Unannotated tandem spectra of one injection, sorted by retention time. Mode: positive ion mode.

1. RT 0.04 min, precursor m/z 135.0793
mass      Abund %
===================
93.045    100
94.053    70
135.079   57
84.032    12
95.061    5
91.055    4
93.071    4
107.087   3
79.055    3
81.071    3
83.025    3
109.041   2
95.056    2
107.050   2

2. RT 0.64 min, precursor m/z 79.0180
mass      Abund %
===================
56.965    100
76.515    27
67.510    25
77.014    3
58.505    3
74.976    3

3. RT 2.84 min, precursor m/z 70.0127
mass      Abund %
===================
56.965    100
67.510    28
58.505    3

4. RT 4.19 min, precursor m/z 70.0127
mass      Abund %
===================
56.965    100
67.510    22
58.505    2

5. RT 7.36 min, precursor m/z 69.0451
mass      Abund %
===================
69.045    100
68.050    18

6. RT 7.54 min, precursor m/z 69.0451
mass      Abund %
===================
69.045    100
55.042    1

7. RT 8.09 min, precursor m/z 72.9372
mass      Abund %
===================
56.050    100
72.937    33
57.034    24
59.522    15
55.055    11
71.029    9
55.935    8
68.527    8
60.958    5
57.058    3
60.022    2

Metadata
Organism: Mus musculus
Instrument: Q-Exactive
Preparation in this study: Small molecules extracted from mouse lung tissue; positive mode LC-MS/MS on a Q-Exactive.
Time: 4 weeks
Latitude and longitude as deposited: 32.84 N, 117.26 W
Treatment: intermittent hypoxia/hypercapnia (IHH)
Setting: In chamber
Method: positive mode LC-MS/MS, Q-Exactive
Genotype: LDLR knockout
Material: lung tissue
Medium: high-fat diet
Dataset: Mouse Lung Tissue Extract
